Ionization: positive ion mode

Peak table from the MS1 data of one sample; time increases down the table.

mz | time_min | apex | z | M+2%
513.482 | 17.13 | 2.1e1 | - | -
645.552 | 17.14 | 5.7e1 | - | -
656.551 | 17.14 | 5.4e1 | - | -
684.590 | 17.14 | 4.9e1 | - | -
700.610 | 17.14 | 4.7e1 | - | -
534.458 | 17.14 | 4.6e1 | - | -
510.457 | 17.14 | 4.2e1 | - | -
520.452 | 17.14 | 3.2e1 | - | -
399.282 | 17.14 | 3.0e1 | - | -
547.462 | 17.14 | 2.7e1 | - | -
506.437 | 17.14 | 2.7e1 | - | -
543.426 | 17.14 | 2.4e1 | - | -
802.737 | 17.14 | 1.8e1 | - | -
603.374 | 17.14 | 1.6e1 | - | -
393.282 | 17.14 | 1.5e1 | - | -
538.488 | 17.15 | 7.2e1 | - | -
670.562 | 17.15 | 5.5e1 | - | -
614.504 | 17.15 | 5.3e1 | - | -
522.464 | 17.15 | 5.2e1 | - | -
615.500 | 17.15 | 4.1e1 | - | -
712.611 | 17.15 | 3.7e1 | - | -
525.475 | 17.15 | 3.7e1 | - | -
599.463 | 17.15 | 3.4e1 | - | -
549.466 | 17.15 | 3.2e1 | - | -
514.499 | 17.15 | 2.7e1 | - | -
573.474 | 17.15 | 2.6e1 | - | -
507.422 | 17.15 | 2.2e1 | - | -
103.961 | 17.15 | 1.7e1 | - | -
355.260 | 17.15 | 1.4e1 | - | -
678.633 | 17.16 | 6.8e1 | - | -
635.563 | 17.16 | 6.4e1 | - | -
539.492 | 17.16 | 5.0e1 | - | -
684.149 | 17.16 | 4.6e1 | - | -
687.579 | 17.16 | 3.7e1 | - | -
566.844 | 17.16 | 2.8e1 | - | -
517.397 | 17.16 | 2.3e1 | - | -
186.142 | 17.16 | 2.0e1 | - | -
593.524 | 17.17 | 7.3e1 | - | -
628.527 | 17.17 | 6.5e1 | - | -
651.605 | 17.17 | 5.3e1 | - | -
524.471 | 17.17 | 5.1e1 | - | -
586.484 | 17.17 | 4.6e1 | - | -
229.134 | 17.17 | 3.7e1 | - | -
685.149 | 17.17 | 3.2e1 | - | -
605.842 | 17.17 | 2.1e1 | - | -
470.433 | 17.17 | 1.4e1 | - | -
562.483 | 17.17 | 7.4e1 | - | -
631.540 | 17.17 | 6.2e1 | - | -
603.520 | 17.17 | 5.7e1 | - | -
647.557 | 17.17 | 5.5e1 | - | -
710.609 | 17.17 | 4.1e1 | - | -
537.480 | 17.17 | 3.7e1 | - | -
707.620 | 17.17 | 3.7e1 | - | -
304.956 | 17.17 | 3.4e1 | - | -
725.614 | 17.17 | 2.3e1 | - | -
774.715 | 17.17 | 1.8e1 | - | -
542.432 | 17.17 | 1.5e1 | - | -
593.534 | 17.18 | 7.5e1 | - | -
720.631 | 17.18 | 5.5e1 | - | -
597.567 | 17.18 | 4.3e1 | - | -
705.624 | 17.18 | 4.1e1 | - | -
561.469 | 17.18 | 3.9e1 | - | -
469.895 | 17.18 | 3.4e1 | - | -
544.429 | 17.18 | 3.0e1 | - | -
658.563 | 17.19 | 7.8e1 | 1 | -
548.469 | 17.19 | 6.2e1 | - | -
577.495 | 17.19 | 5.9e1 | - | -
575.474 | 17.19 | 5.5e1 | - | -
520.445 | 17.19 | 4.9e1 | - | -
573.464 | 17.19 | 4.8e1 | - | -
546.458 | 17.19 | 4.7e1 | - | -
730.625 | 17.19 | 3.7e1 | - | -
555.527 | 17.19 | 3.4e1 | - | -
713.608 | 17.19 | 1.9e1 | - | -
739.625 | 17.19 | 1.9e1 | - | -
508.904 | 17.19 | 1.6e1 | - | -
660.584 | 17.20 | 8.4e1 | 1 | -
607.552 | 17.20 | 7.6e1 | - | -
526.490 | 17.20 | 5.7e1 | 1 | -
700.596 | 17.20 | 5.4e1 | - | -
615.507 | 17.20 | 5.1e1 | - | -
657.547 | 17.20 | 4.5e1 | - | -
683.558 | 17.20 | 3.3e1 | - | -
511.466 | 17.20 | 2.9e1 | - | -
509.455 | 17.20 | 2.6e1 | - | -
727.620 | 17.20 | 1.6e1 | - | -
621.561 | 17.21 | 7.5e1 | - | -
144.983 | 17.21 | 5.7e1 | - | -
718.654 | 17.21 | 4.9e1 | - | -
598.572 | 17.21 | 4.2e1 | - | -
714.620 | 17.21 | 3.4e1 | - | -
427.262 | 17.21 | 1.9e1 | - | -
568.533 | 17.22 | 8.4e1 | - | -
623.583 | 17.22 | 6.6e1 | - | -
686.592 | 17.22 | 5.6e1 | - | -
623.387 | 17.22 | 4.7e1 | - | -
146.982 | 17.22 | 3.0e1 | - | -
215.122 | 17.22 | 2.9e1 | - | -
326.862 | 17.22 | 2.1e1 | - | -
623.571 | 17.23 | 8.5e1 | - | -
